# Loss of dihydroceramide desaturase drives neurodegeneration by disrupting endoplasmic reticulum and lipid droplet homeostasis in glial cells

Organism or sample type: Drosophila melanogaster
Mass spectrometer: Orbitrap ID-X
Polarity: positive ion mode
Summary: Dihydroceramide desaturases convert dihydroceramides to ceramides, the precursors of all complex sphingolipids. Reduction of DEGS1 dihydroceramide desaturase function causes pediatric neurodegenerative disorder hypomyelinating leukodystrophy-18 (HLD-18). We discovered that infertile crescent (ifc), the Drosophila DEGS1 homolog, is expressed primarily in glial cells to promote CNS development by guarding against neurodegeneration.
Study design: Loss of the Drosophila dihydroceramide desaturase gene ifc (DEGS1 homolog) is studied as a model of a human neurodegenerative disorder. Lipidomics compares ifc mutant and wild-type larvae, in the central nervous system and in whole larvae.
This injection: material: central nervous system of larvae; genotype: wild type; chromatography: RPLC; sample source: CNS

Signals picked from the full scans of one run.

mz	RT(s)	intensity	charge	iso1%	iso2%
881.623	1027	2.6e4	-	-	-
354.337	1027	2.6e4	-	-	-
784.512	1027	2.5e4	-	-	-
920.517	1027	1.7e5	-	-	-
964.481	1027	1.4e5	-	-	-
850.488	1027	1.3e5	1	46	-
874.498	1027	1.1e5	-	-	-
918.475	1027	4.6e4	-	-	-
944.505	1027	3.9e4	-	-	-
868.482	1027	3.5e4	-	-	-
706.538	1027	3.4e4	1	57	-
818.645	1027	3.2e4	-	-	-
1146.792	1027	2.8e4	-	-	-
625.432	1027	2.7e4	-	-	-
801.611	1027	2.6e4	-	-	-
665.583	1027	2.6e4	-	-	-
782.509	1027	1.6e5	-	-	-
851.513	1027	1.3e5	1	55	-
431.384	1027	1.3e5	-	-	-
845.496	1027	8.5e4	1	48	-
818.477	1027	4.3e4	-	-	-
1071.774	1027	4.0e4	-	-	-
697.653	1027	3.8e4	-	-	-
840.459	1027	3.7e4	-	-	-
581.561	1027	3.1e4	-	-	-
1149.800	1027	2.8e4	-	-	-
986.463	1028	1.1e5	1	52	21
686.629	1028	9.9e4	1	49	-
727.547	1028	9.8e4	-	-	-
805.494	1028	7.1e4	1	30	-
958.469	1028	6.9e4	1	58	-
846.476	1028	5.2e4	-	-	-
802.607	1028	4.7e4	1	63	-
1075.725	1028	3.6e4	-	-	-
1237.279	1028	3.0e4	1	122	-
728.604	1028	1.1e5	-	-	-
856.505	1028	9.6e4	-	-	-
867.478	1028	7.6e4	-	-	-
745.588	1028	6.2e4	-	-	-
699.624	1028	3.3e4	-	-	-
952.455	1028	3.2e4	-	-	-
981.450	1028	2.8e4	-	-	-
773.661	1028	2.8e4	-	-	-
908.473	1028	2.5e4	-	-	-
748.565	1029	8.0e4	-	-	-
783.512	1029	7.6e4	-	-	-
921.521	1029	7.5e4	-	-	-
817.643	1029	5.9e4	-	-	-
750.585	1029	4.8e4	1	51	-
931.453	1029	3.2e4	-	-	-
763.527	1029	3.1e4	2	58	-
537.881	1029	2.7e4	-	-	-
804.490	1029	1.3e5	-	-	-
696.650	1029	7.3e4	-	-	-
1008.445	1029	6.4e4	-	-	-
663.553	1029	3.6e4	-	-	-
744.615	1029	3.6e4	-	-	-
1248.773	1029	3.1e4	-	-	-
886.491	1029	2.9e4	-	-	-
875.501	1029	2.7e4	-	-	-
571.461	1029	2.5e4	-	-	-
943.502	1029	9.6e4	-	-	-
1002.430	1029	4.2e4	-	-	-
834.511	1029	3.7e4	-	-	-
575.445	1029	2.8e4	-	-	-
980.447	1030	5.7e4	-	-	-
729.607	1030	5.0e4	-	-	-
935.465	1030	4.4e4	-	-	-
941.482	1031	2.8e4	-	-	-
889.469	1031	3.8e4	-	-	-
1093.421	1031	2.6e4	-	-	-
543.342	1031	5.4e4	-	-	-
242.917	1032	8.2e4	-	-	-
611.544	1032	2.7e4	-	-	-
282.905	1032	2.6e4	-	-	-
418.881	1032	3.8e4	-	-	-
396.899	1032	2.8e4	-	-	-
264.899	1032	2.7e4	-	-	-
327.895	1032	3.4e4	3	72	-
583.513	1033	4.4e4	-	-	-
587.465	1033	8.2e4	-	-	-
610.541	1033	4.1e4	-	-	-
473.265	1033	4.1e4	-	-	-
515.424	1033	2.6e4	-	-	-
611.608	1034	8.8e4	1	47	-
1098.012	1034	5.7e4	1	68	-
775.604	1034	5.2e4	1	37	-
615.455	1034	3.5e4	-	-	-
1125.978	1034	2.4e4	-	-	-
576.475	1035	6.6e4	1	40	-
502.498	1035	6.1e4	1	42	-
820.499	1035	2.6e4	-	-	-
745.517	1035	3.6e4	-	-	-
1124.975	1035	3.3e4	-	-	-
336.326	1035	2.7e4	-	-	-
583.577	1036	1.2e5	1	52	-
802.607	1036	2.5e4	-	-	-
582.509	1036	1.1e5	-	-	-
813.515	1036	5.5e4	-	-	-
1494.583	1036	3.4e4	-	-	-
